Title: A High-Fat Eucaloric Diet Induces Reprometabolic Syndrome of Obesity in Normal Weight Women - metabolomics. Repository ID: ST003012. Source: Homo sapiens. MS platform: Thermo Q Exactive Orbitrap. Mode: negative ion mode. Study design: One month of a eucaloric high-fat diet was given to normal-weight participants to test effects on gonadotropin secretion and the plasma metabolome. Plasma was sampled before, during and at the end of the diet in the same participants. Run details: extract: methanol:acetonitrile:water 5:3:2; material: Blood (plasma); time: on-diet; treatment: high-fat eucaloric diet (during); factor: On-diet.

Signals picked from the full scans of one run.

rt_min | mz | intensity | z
0.59 | 87.007 | 3.7e6 | 1
0.59 | 202.997 | 7.6e5 | -
0.59 | 167.020 | 3.7e7 | 1
0.59 | 335.050 | 1.5e6 | -
0.59 | 296.038 | 5.7e5 | 1
0.59 | 168.018 | 5.6e5 | -
0.59 | 401.954 | 4.8e5 | -
0.59 | 437.931 | 4.6e5 | -
0.59 | 157.061 | 4.6e5 | -
0.60 | 134.893 | 1.5e7 | -
0.60 | 136.891 | 4.6e6 | -
0.60 | 83.024 | 2.9e6 | -
0.60 | 243.968 | 2.0e6 | -
0.60 | 135.894 | 1.6e6 | 1
0.60 | 197.031 | 1.6e6 | -
0.60 | 171.946 | 1.2e6 | -
0.60 | 98.023 | 1.1e6 | -
0.60 | 75.007 | 1.1e6 | -
0.60 | 175.072 | 9.4e5 | 1
0.60 | 68.013 | 8.0e5 | -
0.60 | 132.899 | 7.5e5 | -
0.60 | 72.992 | 7.3e5 | -
0.60 | 113.034 | 6.3e5 | -
0.60 | 150.889 | 5.4e5 | -
0.60 | 224.980 | 5.2e5 | -
0.60 | 99.924 | 4.4e5 | -
0.60 | 146.982 | 3.9e5 | -
0.60 | 135.970 | 3.8e5 | -
0.60 | 89.023 | 5.8e7 | 1
0.60 | 115.039 | 3.3e6 | 1
0.60 | 103.039 | 2.1e6 | 1
0.60 | 168.029 | 1.6e6 | -
0.60 | 117.054 | 1.2e6 | -
0.60 | 111.007 | 4.7e5 | -
0.60 | 181.036 | 4.2e5 | -
0.60 | 177.033 | 4.0e5 | -
0.62 | 173.986 | 3.5e6 | 1
0.62 | 285.990 | 2.3e6 | -
0.62 | 239.017 | 1.6e6 | 1
0.62 | 224.056 | 5.1e5 | -
0.62 | 162.893 | 5.0e5 | -
0.63 | 71.012 | 4.8e5 | -
0.63 | 145.061 | 3.7e7 | 1
0.63 | 124.006 | 8.2e6 | 1
0.63 | 131.045 | 2.6e6 | 1
0.63 | 104.034 | 2.3e6 | 1
0.63 | 74.023 | 1.4e6 | -
0.63 | 203.020 | 4.0e5 | -
0.64 | 118.050 | 2.9e6 | 1
0.64 | 88.039 | 2.8e6 | 1
0.64 | 127.050 | 1.4e6 | 1
0.64 | 284.099 | 1.2e6 | 1
0.64 | 230.013 | 7.6e5 | -
0.64 | 188.002 | 6.7e5 | 1
0.64 | 304.071 | 6.2e5 | -
0.64 | 432.059 | 4.9e5 | 1
0.64 | 313.113 | 4.0e5 | -
0.64 | 179.055 | 4.0e7 | 1
0.64 | 89.023 | 1.8e7 | -
0.64 | 225.061 | 1.7e7 | 1
0.64 | 215.032 | 1.3e7 | 1
0.64 | 325.126 | 9.7e6 | 1
0.64 | 119.034 | 5.8e6 | 1
0.64 | 161.045 | 5.3e6 | 1
0.64 | 359.120 | 3.5e6 | 1
0.64 | 174.088 | 2.2e6 | 1
0.64 | 239.077 | 1.9e6 | 1
0.64 | 298.115 | 1.8e6 | 1
0.64 | 131.034 | 1.3e6 | 1
0.64 | 177.040 | 1.3e6 | 1
0.64 | 268.104 | 1.2e6 | 1
0.64 | 131.081 | 8.9e5 | -
0.64 | 309.119 | 8.5e5 | -
0.64 | 277.033 | 8.3e5 | 1
0.64 | 223.046 | 8.1e5 | 1
0.64 | 354.152 | 7.4e5 | 1
0.64 | 278.982 | 7.2e5 | 1
0.64 | 269.088 | 6.8e5 | 1
0.64 | 311.110 | 5.5e5 | 1
0.64 | 254.088 | 4.9e5 | -
0.64 | 323.110 | 4.4e5 | -
0.64 | 159.029 | 4.3e5 | 1
0.64 | 466.053 | 4.1e5 | 1
0.65 | 129.054 | 1.7e7 | 1
0.65 | 113.023 | 4.7e6 | 1
0.65 | 101.023 | 3.9e6 | 1
0.65 | 71.012 | 3.3e6 | 1
0.65 | 143.034 | 3.3e6 | 1
0.65 | 149.044 | 1.1e6 | 1
0.65 | 204.981 | 8.6e5 | -
0.65 | 85.028 | 4.9e5 | -
0.66 | 178.050 | 1.6e6 | -
0.66 | 188.986 | 4.0e6 | 1
0.66 | 310.126 | 1.0e6 | 1
0.66 | 130.061 | 8.7e5 | -
0.66 | 90.026 | 4.3e5 | -
0.66 | 367.105 | 3.9e5 | 1
0.67 | 114.055 | 5.3e6 | 1
0.67 | 209.066 | 2.7e6 | 1
0.67 | 163.060 | 1.5e6 | 1
0.67 | 223.082 | 1.0e6 | 1
0.67 | 206.103 | 9.0e5 | 1
0.67 | 294.120 | 6.0e5 | -
0.67 | 146.081 | 4.7e5 | -
0.68 | 116.070 | 1.1e7 | 1
0.68 | 180.066 | 5.3e6 | 1
0.68 | 112.050 | 2.3e6 | 1
0.68 | 148.043 | 1.4e6 | -
0.68 | 243.062 | 9.3e5 | -
0.68 | 172.991 | 7.7e5 | -
0.68 | 360.131 | 6.9e5 | -
0.68 | 212.002 | 5.2e5 | -
0.68 | 296.135 | 4.4e5 | -
0.69 | 130.086 | 5.1e6 | 1
0.69 | 130.943 | 4.8e5 | -
0.69 | 100.932 | 4.2e5 | -
0.71 | 286.998 | 1.7e6 | -
0.72 | 116.927 | 6.4e6 | -
0.72 | 154.061 | 1.5e6 | 1
0.76 | 116.927 | 6.9e6 | -
0.76 | 94.979 | 2.8e6 | -
0.77 | 134.893 | 2.8e6 | -
0.77 | 194.905 | 1.6e6 | -
0.78 | 136.890 | 8.9e5 | -
0.80 | 83.024 | 1.4e6 | -
0.82 | 140.985 | 9.3e5 | -
0.87 | 83.024 | 2.2e6 | -
0.93 | 116.927 | 8.4e6 | -
0.93 | 140.985 | 1.3e6 | -
0.93 | 117.927 | 9.8e5 | -
0.93 | 114.933 | 4.1e5 | -
0.97 | 83.024 | 2.1e6 | -
1.03 | 94.979 | 2.0e6 | -
1.07 | 134.893 | 2.4e6 | -
1.07 | 83.024 | 2.4e6 | -
1.07 | 140.985 | 1.2e6 | -
1.07 | 136.890 | 7.6e5 | -
1.16 | 140.985 | 1.4e6 | -
1.16 | 164.071 | 1.4e6 | -
1.16 | 117.927 | 1.2e6 | 1
1.16 | 114.933 | 5.4e5 | -
1.20 | 172.957 | 1.7e6 | -
1.21 | 116.927 | 1.1e7 | 1
1.21 | 94.979 | 3.2e6 | -
1.21 | 83.024 | 2.1e6 | -
1.21 | 155.001 | 5.1e5 | 1
1.21 | 216.853 | 3.8e5 | -
1.22 | 94.979 | 1.7e6 | -
1.27 | 94.979 | 2.3e6 | -
1.32 | 140.985 | 1.1e6 | -
1.32 | 187.006 | 5.3e5 | 1
1.32 | 134.972 | 4.7e5 | -
1.35 | 162.967 | 1.0e6 | 1
1.35 | 218.950 | 8.3e5 | 1
1.37 | 84.989 | 8.3e5 | -
1.37 | 152.977 | 8.0e5 | 1
1.37 | 286.938 | 5.3e5 | 1
1.37 | 354.925 | 5.2e5 | 1
1.38 | 220.965 | 6.6e5 | 1
1.39 | 112.984 | 1.3e7 | -
1.39 | 288.953 | 8.8e5 | 1
1.39 | 356.941 | 5.0e5 | 1
1.42 | 316.948 | 2.6e6 | 1
1.42 | 384.936 | 1.2e6 | 1
1.42 | 452.923 | 7.6e5 | -
1.42 | 520.910 | 4.2e5 | 1
1.43 | 248.961 | 4.1e6 | 1
1.44 | 112.984 | 2.1e7 | 1
1.44 | 180.972 | 2.5e6 | 1
1.45 | 534.926 | 4.0e5 | 1
1.45 | 398.951 | 1.0e6 | 1
1.45 | 466.939 | 7.3e5 | 1
1.45 | 480.954 | 5.4e5 | -
1.47 | 262.976 | 2.7e6 | 1
1.47 | 330.964 | 2.0e6 | 1
1.47 | 276.992 | 1.6e6 | 1
1.47 | 344.979 | 1.4e6 | 1
1.47 | 291.008 | 8.1e5 | -
1.47 | 412.967 | 7.7e5 | 1
1.47 | 358.995 | 7.1e5 | -
1.47 | 426.982 | 5.0e5 | 1
1.47 | 223.020 | 4.8e5 | -
1.47 | 494.970 | 4.1e5 | 1
1.52 | 127.000 | 1.2e7 | 1
1.52 | 141.016 | 6.8e6 | 1
1.53 | 194.988 | 1.4e6 | 1
1.53 | 209.004 | 9.8e5 | -
1.53 | 360.954 | 5.3e5 | 1
1.53 | 292.966 | 4.7e5 | 1
1.53 | 482.913 | 4.3e5 | 1
1.53 | 428.941 | 4.3e5 | 1
1.55 | 112.984 | 2.0e7 | -
1.55 | 332.922 | 9.4e5 | 1
1.55 | 346.938 | 7.6e5 | 1
1.55 | 278.950 | 6.5e5 | 1
1.55 | 414.925 | 5.0e5 | -
1.55 | 400.910 | 4.7e5 | 1
1.58 | 264.935 | 1.4e6 | 1
1.58 | 156.990 | 3.8e5 | 1
1.58 | 142.974 | 9.3e5 | 1
